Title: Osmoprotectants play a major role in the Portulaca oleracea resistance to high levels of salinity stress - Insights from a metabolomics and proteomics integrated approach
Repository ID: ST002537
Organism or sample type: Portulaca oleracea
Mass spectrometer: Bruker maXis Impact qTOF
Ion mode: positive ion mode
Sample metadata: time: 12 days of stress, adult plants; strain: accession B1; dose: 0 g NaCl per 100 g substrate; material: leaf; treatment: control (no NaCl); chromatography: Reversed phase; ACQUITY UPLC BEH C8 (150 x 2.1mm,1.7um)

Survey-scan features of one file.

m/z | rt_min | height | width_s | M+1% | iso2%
922.010 | 0.07 | 1.0e6 | 1 | 15 | -
622.029 | 0.07 | 9.2e5 | 1 | - | -
1221.991 | 0.07 | 9.2e5 | 1 | - | -
1521.972 | 0.07 | 3.9e5 | 1 | - | -
335.331 | 0.08 | 1.6e5 | 1 | 23 | 4
293.284 | 0.08 | 1.5e5 | 1 | 18 | -
307.300 | 0.08 | 1.5e5 | 1 | 21 | 4
321.315 | 0.08 | 1.5e5 | 1 | 23 | -
291.268 | 0.08 | 1.1e5 | 3 | 24 | -
295.299 | 0.08 | 9.0e4 | 1 | 21 | 3
363.362 | 0.08 | 4.4e4 | 1 | 28 | -
349.346 | 0.08 | 4.3e4 | 1 | 30 | -
323.330 | 0.08 | 3.9e4 | 1 | - | -
333.315 | 0.08 | 2.8e4 | 1 | 21 | -
287.236 | 0.08 | 2.6e4 | 1 | 26 | -
289.252 | 0.08 | 2.6e4 | 3 | 22 | -
303.268 | 0.08 | 2.3e4 | 3 | 24 | -
315.268 | 0.08 | 2.2e4 | 1 | 22 | -
347.330 | 0.08 | 2.1e4 | 3 | 29 | -
375.362 | 0.08 | 2.1e4 | 1 | 31 | -
305.283 | 0.08 | 1.8e4 | 3 | 25 | -
361.346 | 0.08 | 1.8e4 | 1 | 28 | -
331.299 | 0.08 | 1.8e4 | 3 | 31 | -
317.283 | 0.08 | 1.7e4 | 3 | 23 | -
391.284 | 0.08 | 1.5e4 | 4 | - | -
447.347 | 0.08 | 1.2e4 | 4 | 41 | -
301.252 | 0.08 | 1.2e4 | 4 | - | -
548.503 | 0.08 | 1.1e4 | 1 | 40 | -
343.299 | 0.08 | 8.9e3 | 3 | 30 | -
357.313 | 0.08 | 7.9e3 | 3 | - | -
377.377 | 0.08 | 7.7e3 | 1 | 33 | -
389.377 | 0.08 | 7.4e3 | 1 | 38 | -
419.315 | 0.08 | 7.3e3 | 4 | 26 | -
403.393 | 0.08 | 7.3e3 | 1 | 38 | -
475.414 | 0.08 | 7.3e3 | 3 | - | -
359.330 | 0.08 | 7.1e3 | 2 | 30 | -
694.141 | 0.08 | 6.9e3 | 3 | - | -
379.393 | 0.08 | 6.2e3 | 2 | 32 | -
345.314 | 0.08 | 6.2e3 | 3 | - | -
373.346 | 0.08 | 6.1e3 | 1 | - | -
405.409 | 0.08 | 5.7e3 | 1 | 31 | -
351.359 | 0.08 | 5.6e3 | 1 | - | -
391.393 | 0.08 | 5.0e3 | 1 | 33 | -
387.361 | 0.08 | 4.8e3 | 1 | 38 | -
419.424 | 0.08 | 4.7e3 | 1 | - | -
385.344 | 0.08 | 4.6e3 | 3 | - | -
401.377 | 0.08 | 3.9e3 | 3 | - | -
310.236 | 0.08 | 3.8e3 | 4 | - | -
399.359 | 0.08 | 3.8e3 | 3 | - | -
311.294 | 0.08 | 3.5e3 | 3 | - | -
289.180 | 0.08 | 3.3e3 | 4 | - | -
407.425 | 0.08 | 3.2e3 | 3 | - | -
433.440 | 0.08 | 2.8e3 | 3 | - | -
531.477 | 0.08 | 2.7e3 | 3 | - | -
346.316 | 0.08 | 2.7e3 | 3 | - | -
585.561 | 0.08 | 2.5e3 | 3 | - | -
427.383 | 0.08 | 2.5e3 | 3 | - | -
296.188 | 0.08 | 2.4e3 | 3 | - | -
383.331 | 0.08 | 2.4e3 | 4 | - | -
417.409 | 0.08 | 2.3e3 | 3 | - | -
415.393 | 0.08 | 2.3e3 | 3 | - | -
557.528 | 0.08 | 2.2e3 | 3 | - | -
571.544 | 0.08 | 2.2e3 | 3 | - | -
293.175 | 0.09 | 1.8e5 | 3 | 18 | -
294.206 | 0.09 | 6.7e4 | 3 | 21 | 3
663.454 | 0.09 | 3.3e4 | 3 | 49 | 12
550.629 | 0.09 | 1.9e4 | 3 | 47 | -
680.480 | 0.09 | 1.4e4 | 2 | 45 | -
310.201 | 0.09 | 1.2e4 | 3 | 20 | -
696.525 | 0.09 | 1.2e4 | 2 | 49 | 15
740.551 | 0.09 | 8.0e3 | 2 | 37 | -
626.660 | 0.09 | 8.0e3 | 3 | 52 | -
564.446 | 0.09 | 8.0e3 | 2 | 36 | -
309.279 | 0.09 | 7.7e3 | 3 | - | -
329.282 | 0.09 | 7.5e3 | 3 | - | -
494.566 | 0.09 | 6.5e3 | 3 | 40 | -
598.628 | 0.09 | 6.5e3 | 3 | 57 | -
285.220 | 0.09 | 5.7e3 | 3 | 33 | -
313.251 | 0.09 | 5.4e3 | 3 | - | -
305.247 | 0.09 | 4.8e3 | 3 | - | -
299.236 | 0.09 | 4.5e3 | 3 | - | -
337.310 | 0.09 | 4.3e3 | 3 | - | -
1557.951 | 0.09 | 4.3e3 | 3 | 35 | -
337.250 | 0.09 | 4.2e3 | 2 | - | -
325.201 | 0.09 | 3.9e3 | 3 | - | -
301.215 | 0.09 | 3.9e3 | 3 | 31 | -
292.155 | 0.09 | 3.4e3 | 4 | - | -
327.268 | 0.09 | 3.3e3 | 3 | - | -
326.269 | 0.09 | 3.1e3 | 2 | - | -
312.252 | 0.09 | 3.1e3 | 2 | - | -
365.341 | 0.09 | 3.0e3 | 3 | - | -
590.426 | 0.09 | 3.0e3 | 2 | - | -
388.393 | 0.09 | 2.9e3 | 2 | - | -
520.421 | 0.09 | 2.8e3 | 2 | - | -
370.223 | 0.09 | 2.8e3 | 3 | - | -
634.452 | 0.09 | 2.5e3 | 2 | - | -
326.198 | 0.09 | 2.3e3 | 3 | - | -
388.255 | 0.09 | 2.2e3 | 2 | - | -
960.770 | 0.09 | 2.2e3 | 2 | - | -
298.273 | 0.09 | 2.1e3 | 2 | - | -
322.048 | 0.09 | 3.3e5 | 2 | 6 | 1
838.837 | 0.09 | 1.7e4 | 3 | 16 | -
652.499 | 0.09 | 1.6e4 | 2 | 38 | 14
522.597 | 0.09 | 1.5e4 | 3 | 43 | 13
299.162 | 0.09 | 1.5e4 | 2 | 21 | -
608.473 | 0.09 | 1.4e4 | 2 | 35 | -
566.887 | 0.09 | 1.1e4 | 3 | - | -
974.811 | 0.09 | 1.1e4 | 3 | 25 | -
368.425 | 0.09 | 9.9e3 | 2 | 33 | -
297.240 | 0.09 | 9.8e3 | 2 | - | -
354.284 | 0.09 | 8.1e3 | 2 | - | -
650.483 | 0.09 | 6.4e3 | 2 | 35 | -
304.299 | 0.09 | 6.3e3 | 2 | - | -
363.312 | 0.09 | 5.9e3 | 3 | 38 | -
285.334 | 0.09 | 5.7e3 | 2 | - | -
694.508 | 0.09 | 5.3e3 | 2 | 39 | -
606.457 | 0.09 | 5.1e3 | 2 | 53 | -
301.141 | 0.09 | 4.8e3 | 2 | 17 | -
298.239 | 0.09 | 4.5e3 | 2 | - | -
352.897 | 0.09 | 4.3e3 | 3 | - | -
315.156 | 0.09 | 4.2e3 | 3 | - | -
312.362 | 0.09 | 4.0e3 | 2 | - | -
292.190 | 0.09 | 3.7e3 | 3 | - | -
303.230 | 0.09 | 3.4e3 | 2 | - | -
784.578 | 0.09 | 3.4e3 | 2 | 59 | -
738.535 | 0.09 | 3.1e3 | 2 | - | -
546.399 | 0.09 | 3.0e3 | 2 | - | -
502.373 | 0.09 | 2.9e3 | 2 | - | -
355.292 | 0.09 | 2.6e3 | 2 | - | -
328.321 | 0.09 | 2.6e3 | 2 | - | -
340.393 | 0.09 | 2.5e3 | 2 | - | -
356.351 | 0.09 | 2.5e3 | 2 | - | -
309.169 | 0.09 | 2.3e3 | 3 | - | -
432.280 | 0.09 | 2.2e3 | 3 | - | -
430.913 | 0.10 | 1.0e5 | 3 | 6 | 1
446.887 | 0.10 | 1.7e4 | 2 | - | -
702.862 | 0.10 | 1.2e4 | 3 | - | -
294.938 | 0.10 | 1.2e4 | 2 | - | -
1110.785 | 0.10 | 8.0e3 | 3 | - | -
1307.967 | 0.10 | 4.7e3 | 3 | 31 | -
1246.760 | 0.10 | 4.7e3 | 3 | - | -
854.809 | 0.10 | 4.4e3 | 2 | - | -
990.785 | 0.10 | 4.1e3 | 2 | - | -
1126.758 | 0.10 | 2.8e3 | 2 | - | -
1382.736 | 0.10 | 2.5e3 | 3 | - | -
718.836 | 0.10 | 2.4e3 | 3 | - | -
375.002 | 0.10 | 2.4e3 | 2 | - | -
317.247 | 0.10 | 2.1e3 | 2 | - | -
1194.817 | 0.11 | 4.2e3 | 3 | 72 | -
796.738 | 0.11 | 2.8e3 | 4 | 53 | -
302.255 | 0.11 | 2.4e3 | 2 | - | -
695.145 | 0.11 | 2.3e3 | 3 | - | -
622.029 | 0.12 | 6.0e5 | 2 | 10 | 2
922.010 | 0.12 | 5.7e5 | 2 | 16 | 2
1221.990 | 0.12 | 3.5e5 | 2 | 24 | 4
1521.970 | 0.12 | 1.5e5 | 2 | 27 | 6
295.299 | 0.12 | 6.5e4 | 2 | - | -
323.330 | 0.12 | 2.7e4 | 2 | 24 | -
659.983 | 0.14 | 3.5e3 | 5 | - | -
1559.925 | 0.15 | 5.1e3 | 2 | 39 | -
1259.943 | 0.15 | 4.6e3 | 3 | 22 | -
959.964 | 0.15 | 4.5e3 | 3 | 19 | -
310.912 | 0.33 | 2.3e3 | 38 | - | -
1521.969 | 0.48 | 6.5e3 | 2 | 35 | -
471.795 | 0.48 | 2.4e3 | 4 | - | -
329.172 | 0.58 | 2.8e3 | 41 | - | -
288.921 | 0.63 | 3.4e3 | 44 | - | -
469.329 | 0.68 | 3.0e3 | 48 | - | -
485.303 | 0.73 | 2.5e3 | 40 | - | -
585.355 | 0.83 | 4.5e3 | 17 | - | -
491.837 | 0.92 | 2.1e3 | 5 | 43 | -
365.105 | 0.93 | 9.6e3 | 4 | 26 | -
339.105 | 0.93 | 3.9e4 | 3 | 17 | -
355.079 | 0.93 | 1.8e4 | 3 | 18 | 13
433.147 | 0.93 | 1.0e4 | 3 | 28 | -
463.156 | 0.93 | 6.8e3 | 3 | 23 | -
379.100 | 0.93 | 5.2e3 | 3 | 20 | -
325.090 | 0.93 | 4.7e3 | 4 | 22 | -
323.110 | 0.93 | 3.8e3 | 4 | - | -
545.198 | 0.93 | 2.3e3 | 3 | - | -
727.350 | 0.93 | 2.2e3 | 3 | 45 | -
334.149 | 0.94 | 8.9e3 | 3 | 18 | -
415.137 | 0.94 | 5.3e3 | 3 | 29 | -
449.121 | 0.94 | 3.8e3 | 3 | 27 | -
431.110 | 0.94 | 3.8e3 | 4 | - | -
381.080 | 0.94 | 3.2e3 | 2 | - | -
317.122 | 0.94 | 3.1e3 | 3 | - | -
479.132 | 0.94 | 2.4e3 | 3 | - | -
337.091 | 0.95 | 2.6e3 | 3 | - | -
361.086 | 0.95 | 2.5e3 | 4 | - | -
311.110 | 0.95 | 2.5e3 | 4 | - | -
411.161 | 0.96 | 3.8e3 | 5 | 30 | -
395.073 | 0.96 | 2.9e3 | 3 | - | -
409.183 | 0.97 | 9.6e3 | 4 | 23 | -
397.133 | 0.97 | 4.3e3 | 4 | - | -
383.117 | 0.97 | 3.7e3 | 4 | - | -
1144.657 | 0.97 | 3.4e3 | 5 | 232 | -
287.110 | 0.97 | 2.8e3 | 5 | - | -
303.084 | 0.97 | 2.8e3 | 3 | - | -
425.159 | 0.98 | 1.0e4 | 4 | - | -
